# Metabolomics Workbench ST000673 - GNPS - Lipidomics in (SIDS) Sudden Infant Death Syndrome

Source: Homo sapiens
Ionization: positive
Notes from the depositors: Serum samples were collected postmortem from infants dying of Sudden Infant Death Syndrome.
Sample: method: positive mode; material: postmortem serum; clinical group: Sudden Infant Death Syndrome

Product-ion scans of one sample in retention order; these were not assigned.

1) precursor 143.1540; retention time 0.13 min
{"peak_list": [[102.0884,0.39],[101.1041,1.00],[84.0789,0.47],[83.0075,0.06],[60.0458,0.15],[59.0608,0.86]]}

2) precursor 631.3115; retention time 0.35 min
{"peak_list": [[622.8654,0.05],[614.3336,0.12],[614.2272,0.09],[613.2057,0.22],[605.2588,0.05],[599.2227,0.05],[571.1967,0.08],[513.1932,0.30],[512.1871,0.09],[477.2132,0.03],[453.1709,0.04],[433.1907,0.11],[427.1340,0.04],[389.1648,0.05],[345.1371,0.09],[315.0862,0.13],[301.1069,0.05],[299.1273,1.00],[217.0980,0.14],[173.0734,0.08],[155.0639,0.07],[133.0810,0.04]]}

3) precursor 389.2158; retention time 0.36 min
{"peak_list": [[389.2128,1.00],[372.2298,0.09],[371.1997,0.02],[336.2206,0.02],[331.2044,0.01],[318.2160,0.02],[317.1874,0.02],[307.0891,0.03],[277.1000,0.16],[268.9861,0.01],[257.1737,0.10],[233.0737,0.02],[231.0575,0.04],[209.0778,0.09],[203.0073,0.01],[201.1121,0.01],[201.0137,0.01],[173.0751,0.01],[171.0999,0.01],[135.0016,0.02],[133.0855,0.01],[89.0622,0.01]]}

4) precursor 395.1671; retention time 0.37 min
{"peak_list": [[395.1653,0.98],[377.2232,0.03],[335.1567,0.02],[335.1193,0.12],[313.1447,0.03],[313.0626,0.16],[313.0209,0.03],[305.1325,0.72],[291.1157,0.05],[283.1586,0.02],[277.1030,0.04],[249.0330,0.02],[231.0935,0.04],[231.0590,1.00],[209.0785,0.30],[207.0653,0.03],[149.0185,0.04],[135.0031,0.03]]}

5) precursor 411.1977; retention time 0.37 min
{"peak_list": [[411.1974,1.00],[394.2215,0.01],[329.0951,0.01],[329.0194,0.14],[321.1543,0.02],[321.1072,0.01],[320.1500,0.01],[319.1515,0.01],[299.1186,0.01],[299.0087,0.03],[298.1668,0.01],[297.1617,0.01],[251.1234,0.01],[247.0913,0.02],[247.0263,0.02],[247.0105,0.01],[239.0854,0.01],[231.0594,0.01],[217.0797,0.02],[217.0045,0.01],[211.0952,0.01],[135.0034,0.11]]}

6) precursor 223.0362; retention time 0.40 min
{"peak_list": [[205.1150,0.37],[205.0797,0.08],[181.1143,0.13],[181.0787,0.04],[177.0495,0.06],[167.0229,0.07],[164.9131,0.03],[163.1046,0.34],[149.0182,1.00],[145.0997,0.05],[137.0501,0.03],[135.1135,0.07],[123.0748,0.03],[121.0971,0.03],[121.0251,0.09],[105.0688,0.04],[93.0681,0.05],[93.0294,0.05],[81.0697,0.04],[79.0537,0.03],[77.0363,0.03],[69.0685,0.03]]}

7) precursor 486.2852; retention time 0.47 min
{"peak_list": [[486.2834,1.00],[484.7328,0.01],[469.3352,0.04],[387.1801,0.15],[267.1218,0.02],[121.0650,0.02],[105.0710,0.05],[100.1133,0.55],[83.0869,0.06],[55.0584,0.02]]}

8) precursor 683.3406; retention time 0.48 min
{"peak_list": [[683.3432,0.33],[425.1335,0.04],[409.1609,1.00],[297.1646,0.06]]}

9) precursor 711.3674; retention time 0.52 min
{"peak_list": [[651.1744,0.02],[453.1663,0.03],[438.2063,0.02],[437.1916,1.00],[425.1357,0.04],[410.1638,0.03],[409.1603,0.63],[388.1793,0.02],[325.1936,0.06]]}

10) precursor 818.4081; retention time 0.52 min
{"peak_list": [[818.4072,0.20],[432.2370,0.44],[415.2101,1.00],[404.2064,0.22],[397.2011,0.02],[387.1798,0.41],[295.1167,0.02],[281.1382,0.08],[267.1218,0.03],[135.0805,0.04],[119.0856,0.13],[105.0705,0.02]]}

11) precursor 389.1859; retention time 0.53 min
{"peak_list": [[389.1887,1.00],[372.3114,0.04],[372.2792,0.02],[372.2453,0.02],[372.1798,0.02],[371.2587,0.02],[371.1907,0.04],[354.2277,0.02],[283.1140,0.02],[269.1322,0.03],[123.0736,0.01],[122.0700,0.04],[121.0718,0.02],[121.0644,0.03],[107.0755,0.07],[106.0750,0.29],[105.0707,0.51],[103.0552,0.02],[88.1123,0.01],[81.0314,0.01],[79.0562,0.01],[77.0406,0.02]]}

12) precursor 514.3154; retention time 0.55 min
{"peak_list": [[514.3149,1.00],[512.6754,0.01],[479.3077,0.01],[454.1660,0.01],[415.2110,0.20],[281.1396,0.02],[135.0808,0.02],[119.0863,0.09],[100.1137,0.21],[83.0868,0.02],[55.0578,0.01]]}

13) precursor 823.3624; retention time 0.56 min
{"peak_list": [[823.3632,0.21],[437.1924,1.00],[409.1621,0.33]]}

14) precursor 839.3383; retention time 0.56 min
{"peak_list": [[839.3335,0.17],[453.1670,1.00],[437.1928,0.04],[425.1350,0.29]]}

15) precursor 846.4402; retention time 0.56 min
{"peak_list": [[846.4352,0.17],[432.2354,0.51],[415.2089,1.00],[397.2007,0.05],[295.1175,0.05],[281.1376,0.15],[135.0803,0.07],[119.0854,0.15]]}

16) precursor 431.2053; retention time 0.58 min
{"peak_list": [[416.2019,0.02],[415.2160,0.14],[414.3317,0.06],[414.2019,0.19],[413.3072,0.17],[396.1810,0.08],[395.3014,0.11],[378.3179,0.05],[377.2908,0.03],[297.1357,0.78],[279.1212,0.22],[271.2013,0.03],[261.1128,0.03],[151.0728,0.08],[147.0670,0.03],[135.0834,0.05],[133.0661,1.00],[129.0560,0.03],[120.0853,0.05],[119.0872,0.09],[111.0464,0.04],[105.0700,0.04]]}

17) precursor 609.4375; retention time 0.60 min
{"peak_list": [[609.4317,1.00],[601.4118,0.01],[600.9199,0.08],[437.1925,0.05],[351.2565,0.01],[349.2644,0.02],[279.1839,0.01],[223.1120,0.01],[205.1425,0.01],[203.1601,0.02],[195.1836,0.02],[195.1546,0.01],[195.1252,0.03],[194.1170,0.02],[191.1277,0.02],[177.1123,0.02],[159.1376,0.04],[145.1227,0.02],[133.0873,0.02],[103.0745,0.01],[89.0616,0.02],[59.0534,0.02]]}

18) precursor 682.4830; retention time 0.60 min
{"peak_list": [[682.4818,1.00],[673.9680,0.06],[616.4138,0.02],[499.3355,0.02],[438.1942,0.06],[437.1881,0.04],[432.2352,0.19],[415.2091,0.42],[397.2148,0.03],[281.1370,0.04],[268.1895,0.05],[268.1423,0.03],[251.1843,0.02],[251.1573,0.02],[203.1613,0.02],[177.1140,0.01],[159.1372,0.02],[145.1233,0.02],[135.0801,0.02],[133.0861,0.03],[119.0865,0.08],[89.0615,0.02]]}

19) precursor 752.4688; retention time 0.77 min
{"peak_list": [[752.4657,0.09],[432.2373,0.22],[415.2124,1.00],[303.2335,0.04],[281.1385,0.07],[135.0820,0.03],[119.0864,0.10]]}

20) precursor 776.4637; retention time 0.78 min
{"peak_list": [[759.5534,0.05],[759.5021,0.14],[741.4748,1.00],[683.4395,0.08],[655.4067,0.05],[617.1810,0.04],[571.3762,0.04],[513.3411,0.07],[485.3097,0.12],[432.2372,0.14],[427.2722,0.04],[415.2118,0.61],[362.2685,0.03],[315.2151,0.05],[281.1390,0.04],[257.1727,0.04],[229.1444,0.04],[217.1835,0.03],[203.1651,0.04],[159.1382,0.05],[145.1212,0.03],[119.0855,0.05]]}

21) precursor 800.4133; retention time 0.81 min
{"peak_list": [[800.4081,0.26],[783.3878,0.02],[432.2373,0.24],[415.2123,1.00],[397.1972,0.04],[386.2081,0.28],[369.1813,0.55],[313.1203,0.12],[281.1400,0.07],[135.0813,0.03],[119.0872,0.10]]}

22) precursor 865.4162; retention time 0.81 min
{"peak_list": [[865.4070,0.25],[848.5990,0.03],[451.2104,1.00],[437.1923,0.20]]}

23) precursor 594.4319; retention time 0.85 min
{"peak_list": [[594.4281,1.00],[586.4187,0.03],[585.9176,0.09],[577.2624,0.02],[559.4169,0.01],[559.3824,0.04],[559.3561,0.02],[538.2718,0.03],[451.1644,0.02],[437.1995,0.03],[249.1695,0.02],[205.1400,0.03],[203.1657,0.02],[189.1474,0.02],[159.1391,0.03],[147.1017,0.02],[145.1239,0.03],[133.0860,0.02],[103.0757,0.02],[89.0620,0.02],[88.1142,0.04],[59.0532,0.02]]}

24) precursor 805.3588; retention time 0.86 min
{"peak_list": [[437.1927,1.00],[421.2170,0.04],[391.1864,0.19]]}

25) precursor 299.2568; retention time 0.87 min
{"peak_list": [[299.2568,0.35],[282.1699,0.09],[282.1417,0.07],[281.2491,1.00],[281.2131,0.06],[263.2408,0.09],[253.2541,0.07],[245.2287,0.13],[243.0645,0.19],[239.1332,0.35],[225.1851,0.07],[187.0003,0.39],[165.0798,0.09],[163.1508,0.11],[153.0122,0.06],[149.1351,0.07],[145.1025,0.08],[137.1311,0.08],[135.0807,0.06],[130.9395,0.30],[96.9511,0.07],[57.0745,0.07]]}

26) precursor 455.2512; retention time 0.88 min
{"peak_list": [[455.2552,1.00],[438.3395,0.01],[438.2448,0.02],[437.3397,0.01],[420.3222,0.02],[414.2714,0.01],[402.3058,0.01],[397.1953,0.01],[240.1479,0.01],[120.0892,0.01],[119.0865,0.01],[59.0634,0.18]]}

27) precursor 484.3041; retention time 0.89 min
{"peak_list": [[484.3038,1.00],[467.3625,0.34],[449.3595,0.14],[431.3533,0.15],[413.3404,0.10],[403.3549,0.05],[395.3288,0.03],[389.3409,0.02],[317.2460,0.02],[291.2321,0.01],[289.2161,0.01],[283.1736,0.01],[251.1293,0.05],[217.1802,0.03],[173.1529,0.04],[159.1400,0.03],[133.0654,0.02],[115.1136,0.02],[100.1139,0.08],[88.1139,0.30],[88.0772,0.02],[59.0526,0.02]]}

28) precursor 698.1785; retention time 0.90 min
{"peak_list": [[698.1772,0.44],[656.1693,0.08],[638.1569,1.00],[594.1672,0.21],[521.1376,0.15],[498.1490,0.02]]}

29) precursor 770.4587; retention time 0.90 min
{"peak_list": [[770.4594,0.98],[616.1771,0.04],[415.2112,0.07],[339.2319,1.00],[283.1700,0.22],[251.1301,0.02]]}

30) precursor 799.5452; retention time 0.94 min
{"peak_list": [[799.5533,1.00],[791.0439,0.03],[616.1883,0.03],[616.1587,0.01],[571.3619,0.02],[487.3409,0.03],[487.3012,0.01],[487.2171,0.01],[479.2396,0.05],[451.2167,0.01],[438.1902,0.01],[437.1877,0.01],[415.2430,0.03],[415.2194,0.02],[414.2341,0.02],[414.2218,0.06],[398.2032,0.05],[397.1960,0.06],[249.1603,0.01],[191.1362,0.02],[159.1377,0.02],[89.0650,0.01]]}

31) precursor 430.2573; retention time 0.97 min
{"peak_list": [[430.2567,1.00],[413.3296,0.04],[413.2936,0.11],[413.1939,0.24],[395.2778,0.13],[395.1870,0.09],[385.2012,0.08],[377.3022,0.03],[353.2097,0.05],[279.1207,0.17],[263.1284,0.03],[257.1727,0.13],[251.1280,0.30],[235.2027,0.03],[225.1896,0.06],[207.1716,0.02],[199.1075,0.02],[175.1438,0.03],[161.1334,0.03],[133.0651,0.47],[119.0843,0.05],[88.1136,0.89]]}

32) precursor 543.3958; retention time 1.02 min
{"peak_list": [[543.3962,1.00],[541.6640,0.01],[534.8820,0.08],[526.4026,0.06],[526.1743,0.02],[525.3091,0.02],[456.2851,0.04],[437.1938,0.03],[231.2508,0.07],[230.2467,0.13],[203.1595,0.01],[191.1299,0.01],[185.0759,0.01],[184.0725,0.02],[177.1098,0.01],[173.1536,0.01],[159.1380,0.03],[133.0843,0.01],[115.1128,0.01],[103.0745,0.01],[89.0609,0.01],[59.0516,0.02]]}

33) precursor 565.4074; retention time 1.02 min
{"peak_list": [[565.4091,1.00],[556.8945,0.16],[548.3991,0.02],[548.2753,0.06],[548.2590,0.03],[547.4322,0.03],[547.4047,0.02],[530.4391,0.04],[530.2896,0.02],[505.3170,0.13],[505.1426,0.02],[337.2231,0.02],[321.2437,0.02],[217.1745,0.04],[205.1513,0.03],[191.1288,0.02],[177.1100,0.03],[173.1539,0.04],[159.1346,0.02],[147.1029,0.02],[133.0863,0.03],[59.0523,0.04]]}

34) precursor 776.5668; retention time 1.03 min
{"peak_list": [[776.5657,1.00],[759.4965,0.03],[741.4725,0.34],[716.2741,0.01],[683.4327,0.02],[655.4055,0.02],[617.1768,0.11],[616.1725,0.04],[571.3824,0.02],[513.3386,0.03],[485.3083,0.04],[427.2735,0.02],[407.1887,0.01],[315.2178,0.02],[257.1721,0.02],[229.1409,0.02],[173.1518,0.01],[171.1002,0.01],[159.1399,0.01]]}

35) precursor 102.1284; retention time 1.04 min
{"peak_list": [[102.1295,1.00],[74.0988,0.07],[72.0840,0.03],[60.0847,0.15],[60.0482,0.81],[58.0684,0.10]]}

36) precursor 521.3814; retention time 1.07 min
{"peak_list": [[521.3846,1.00],[513.3738,0.02],[512.8690,0.16],[504.3102,0.02],[504.2321,0.20],[503.4132,0.03],[485.3846,0.03],[448.1651,0.02],[347.2945,0.09],[335.1244,0.02],[321.2348,0.03],[293.1927,0.03],[217.1812,0.02],[205.1463,0.02],[191.1296,0.03],[173.1526,0.03],[161.1204,0.03],[159.1360,0.03],[147.1022,0.04],[115.1108,0.03],[89.0614,0.04],[59.0516,0.05]]}

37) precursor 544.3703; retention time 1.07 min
{"peak_list": [[544.3749,1.00],[527.3967,0.03],[527.3766,0.01],[527.3654,0.03],[527.3173,0.05],[527.2548,0.02],[526.3984,0.01],[526.3190,0.01],[486.1487,0.01],[485.2902,0.02],[484.1349,0.03],[484.1078,0.04],[457.2737,0.02],[456.3057,0.01],[422.1306,0.01],[412.1343,0.01],[263.1256,0.02],[231.2592,0.01],[184.0722,0.07],[173.1536,0.01],[129.0985,0.01],[88.1133,0.18]]}

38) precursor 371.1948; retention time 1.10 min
{"peak_list": [[371.1953,1.00],[354.1826,0.06],[353.2413,0.12],[338.2322,0.02],[336.2649,0.02],[336.2481,0.03],[308.9591,0.03],[293.1924,0.02],[281.1526,0.02],[275.1771,0.03],[268.2661,0.06],[215.1239,0.03],[215.0979,0.04],[203.1421,0.12],[185.1312,0.16],[157.0985,0.08],[142.0866,0.03],[129.0545,0.02],[128.0635,0.02],[119.0869,0.03],[88.1115,0.03],[59.0633,0.66]]}

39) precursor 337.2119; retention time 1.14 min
{"peak_list": [[337.2115,0.79],[281.1541,0.08],[187.1131,0.12],[159.1145,0.05],[133.0643,0.10],[123.0797,0.02],[119.0825,0.04],[105.0784,0.02],[59.0630,1.00]]}

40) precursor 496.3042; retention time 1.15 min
{"peak_list": [[496.3087,1.00],[479.3838,0.03],[479.3370,0.05],[479.2547,0.02],[478.3154,0.05],[461.3709,0.02],[461.3551,0.02],[461.3427,0.03],[461.3191,0.02],[455.2234,0.02],[443.3481,0.05],[425.3339,0.02],[415.3626,0.02],[397.2021,0.18],[263.1252,0.08],[186.0808,0.02],[185.0805,0.02],[184.0707,0.05],[133.0897,0.02],[125.0013,0.02],[119.0836,0.03],[100.1133,0.22]]}

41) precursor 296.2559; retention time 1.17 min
{"peak_list": [[296.2559,0.11],[279.1602,0.23],[223.0971,0.02],[205.0865,0.13],[149.0233,1.00],[121.0283,0.03],[57.0734,0.04]]}

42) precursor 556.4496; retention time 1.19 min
{"peak_list": [[556.4432,0.52],[539.4274,0.54],[521.4167,1.00],[503.4056,0.27],[496.1748,0.02],[485.3972,0.08],[467.3884,0.08],[405.3732,0.04],[393.3708,0.04],[391.3542,0.08],[387.3284,0.02],[379.2843,0.05],[377.3353,0.02],[371.2245,0.12],[343.2624,0.03],[274.2683,0.02],[239.1611,0.02],[223.1683,0.03],[133.0847,0.02],[100.1113,0.03]]}

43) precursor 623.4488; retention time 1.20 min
{"peak_list": [[623.4460,1.00],[621.4824,0.01],[615.4352,0.03],[614.9380,0.08],[588.4299,0.05],[563.2797,0.01],[357.2542,0.01],[349.2606,0.01],[285.7208,0.01],[217.1778,0.01],[205.1443,0.02],[203.1678,0.01],[191.1298,0.01],[173.1511,0.02],[159.1378,0.02],[147.1026,0.02],[145.1245,0.01],[133.0858,0.01],[131.1097,0.01],[115.1139,0.01],[89.0615,0.01],[59.0524,0.02]]}

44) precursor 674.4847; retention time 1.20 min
{"peak_list": [[674.4871,1.00],[665.9661,0.03],[657.4761,0.03],[657.3847,0.04],[616.1748,0.16],[614.1775,0.95],[555.1644,0.04],[503.3009,0.07],[133.0859,0.02]]}

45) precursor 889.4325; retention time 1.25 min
{"peak_list": [[889.4403,0.47],[617.1810,0.03],[616.1747,1.00]]}

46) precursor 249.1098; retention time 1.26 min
{"peak_list": [[249.1123,0.40],[234.1426,0.06],[231.1043,0.11],[219.1108,0.06],[159.1191,0.03],[159.0754,0.02],[151.0809,0.05],[145.0204,0.02],[143.0892,0.02],[133.0659,1.00],[131.0844,0.09],[107.0855,0.03],[105.0721,0.15],[79.0571,0.04],[77.0413,0.06],[69.0394,0.03]]}

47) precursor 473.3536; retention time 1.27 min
{"peak_list": [[471.7567,0.02],[456.2448,0.40],[455.2273,0.02],[428.2126,0.02],[420.3545,0.05],[413.2256,0.02],[402.3411,0.02],[392.3655,0.05],[381.2710,0.03],[369.2181,0.02],[331.1352,0.03],[264.1330,0.05],[263.1292,0.02],[133.0660,0.02],[120.0884,0.10],[119.0849,0.14],[88.1127,0.03],[67.0509,0.02],[59.0643,1.00]]}

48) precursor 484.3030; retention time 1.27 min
{"peak_list": [[484.3034,0.34],[475.8501,0.14],[467.3703,1.00],[467.2521,0.10],[449.3610,0.79],[431.3504,0.81],[421.3701,0.16],[413.3417,0.46],[407.3543,0.08],[405.3730,0.15],[403.3576,0.61],[397.1980,0.07],[395.3263,0.07],[389.3539,0.12],[349.2740,0.10],[319.2733,0.13],[289.2193,0.08],[263.2353,0.09],[237.1926,0.11],[189.1613,0.09],[161.1325,0.08],[88.1146,0.29]]}

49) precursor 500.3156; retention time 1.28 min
{"peak_list": [[500.3196,0.45],[483.3741,0.03],[483.2930,1.00],[465.3661,0.02],[457.2348,0.09],[455.2416,0.03],[415.2102,0.05],[397.2236,0.05],[349.1085,0.02],[337.2770,0.03],[279.2357,0.02],[257.1753,0.04],[227.1300,0.02],[171.1000,0.02],[164.0098,0.02],[119.0868,0.04]]}

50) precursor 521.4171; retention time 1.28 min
{"peak_list": [[503.3317,0.24],[185.0767,0.28],[184.0736,1.00],[125.0005,0.04],[105.1114,0.02],[104.1085,0.08],[86.0984,0.03]]}

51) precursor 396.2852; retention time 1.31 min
{"peak_list": [[379.3108,0.19],[379.2829,0.09],[379.2705,0.23],[379.1991,0.17],[378.3118,0.09],[361.2923,0.18],[361.2346,0.11],[355.2107,0.11],[315.2683,0.11],[277.1774,0.07],[245.1101,0.07],[173.1282,0.04],[171.1366,0.06],[149.0199,0.04],[133.0677,0.05],[100.1132,1.00],[88.1171,0.13],[83.0875,0.05]]}

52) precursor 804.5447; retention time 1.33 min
{"peak_list": [[802.0094,0.02],[787.5826,0.04],[787.5118,0.25],[769.5049,1.00],[751.5251,0.03],[683.4365,0.16],[639.4138,0.02],[617.1808,0.03],[616.1652,0.02],[599.4282,0.03],[599.3967,0.03],[526.3531,0.03],[513.3400,0.27],[434.1205,0.04],[433.1198,0.02],[427.2684,0.09],[343.2508,0.07],[257.1732,0.06],[173.1552,0.02],[159.1375,0.03]]}

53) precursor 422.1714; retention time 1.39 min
{"peak_list": [[422.1754,1.00],[405.3283,0.02],[405.1612,0.03],[404.1646,0.62],[363.2057,0.02],[362.1877,0.03],[302.2172,0.01],[271.1653,0.04],[239.1443,0.02]]}

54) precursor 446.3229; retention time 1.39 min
{"peak_list": [[446.3249,0.79],[429.3239,0.17],[429.2420,0.10],[429.1956,0.04],[428.3524,0.03],[428.3130,0.04],[411.3724,0.04],[411.3134,0.13],[411.2837,0.04],[405.3204,0.05],[387.2462,1.00],[383.1845,0.04],[326.2035,0.13],[297.2495,0.03],[267.1738,0.06],[267.1578,0.17],[229.1414,0.04],[227.1992,0.03],[219.1022,0.06],[158.0079,0.03],[119.0822,0.06],[59.0667,0.04]]}

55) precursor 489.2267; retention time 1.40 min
{"peak_list": [[489.2269,1.00],[472.4019,0.07],[472.3003,0.46],[471.3641,0.01],[471.3000,0.02],[436.3684,0.03],[429.1517,0.01],[418.3668,0.02],[416.2136,0.13],[415.2318,0.03],[392.3390,0.02],[369.1721,0.03],[341.1283,0.01],[321.1502,0.01],[301.2103,0.01],[271.1903,0.01],[229.0827,0.01],[136.0891,0.01],[120.0922,0.03],[119.0848,0.03],[105.0724,0.07],[59.0644,0.20]]}

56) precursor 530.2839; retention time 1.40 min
{"peak_list": [[530.2816,1.00],[513.4127,0.05],[513.2809,0.03],[495.4102,0.03],[495.3834,0.03],[485.3212,0.03],[479.1975,0.03],[477.3851,0.06],[459.3973,0.02],[431.1652,0.02],[410.1910,0.02],[389.2678,0.50],[281.2432,0.04],[279.2308,0.04],[269.2293,0.02],[225.1869,0.02],[203.1836,0.02],[197.1557,0.02],[179.1423,0.02],[119.0858,0.02],[103.0388,0.02],[100.1148,0.07]]}

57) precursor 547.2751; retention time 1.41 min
{"peak_list": [[547.2766,1.00],[530.3878,0.12],[530.3716,0.08],[530.2715,0.04],[529.4373,0.06],[529.3414,0.14],[487.2802,0.03],[487.1979,0.02],[443.1644,0.02],[427.1584,0.07],[425.1742,0.07],[404.2469,0.03],[404.2234,0.05],[383.1442,0.03],[336.2545,0.02],[186.0757,0.03],[185.0776,0.22],[184.0735,0.88],[165.0879,0.03],[125.0009,0.05],[119.0863,0.10],[59.0648,0.06]]}

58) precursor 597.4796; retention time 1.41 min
{"peak_list": [[580.4355,0.22],[580.1747,0.72],[579.4457,0.18],[579.3632,0.19],[562.4451,0.12],[550.1342,0.09],[543.4772,0.09],[537.3203,0.12],[535.3018,0.09],[535.1256,0.09],[524.1050,0.49],[517.3236,0.12],[496.3792,0.36],[496.3470,0.23],[360.0838,0.07],[318.1813,0.07],[268.1571,0.07],[267.1575,0.21],[219.1785,0.10],[185.0780,0.07],[133.0885,0.13],[59.0638,1.00]]}

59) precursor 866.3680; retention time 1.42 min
{"peak_list": [[866.3653,1.00],[656.1667,0.09],[638.1565,0.89],[594.1663,0.15],[521.1380,0.06]]}

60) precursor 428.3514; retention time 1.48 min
{"peak_list": [[428.3526,0.81],[411.3390,0.04],[411.3287,0.04],[411.2806,0.07],[411.2126,0.11],[393.3343,0.06],[387.2398,0.05],[387.2043,0.08],[368.1968,0.65],[367.1928,0.04],[355.2620,0.36],[327.2244,0.06],[327.1837,0.24],[299.1967,0.64],[285.1769,0.04],[267.1634,0.64],[243.1355,0.57],[225.1817,0.03],[187.0755,1.00],[100.1137,0.06],[88.1123,0.04],[74.0978,0.05]]}

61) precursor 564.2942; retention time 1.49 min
{"peak_list": [[564.2918,0.53],[547.2634,1.00],[427.1772,0.02],[413.1985,0.10],[279.1215,0.08],[133.0635,0.05],[119.0851,0.29]]}

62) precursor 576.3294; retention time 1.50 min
{"peak_list": [[576.3279,1.00],[559.3776,0.07],[558.3874,0.02],[541.3699,0.05],[540.3650,0.04],[535.3127,0.03],[518.3232,0.02],[496.4144,0.09],[491.3652,0.03],[489.2278,0.04],[479.3973,0.06],[477.2083,0.09],[459.2474,0.04],[455.3048,0.05],[435.1857,0.03],[435.1621,0.03],[339.1837,0.02],[303.2285,0.02],[285.2004,0.03],[228.9985,0.02],[88.1138,0.27],[88.0777,0.03]]}

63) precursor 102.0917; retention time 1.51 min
{"peak_list": [[102.0931,0.51],[74.0984,0.08],[60.0843,0.20],[60.0478,1.00],[58.0685,0.11]]}
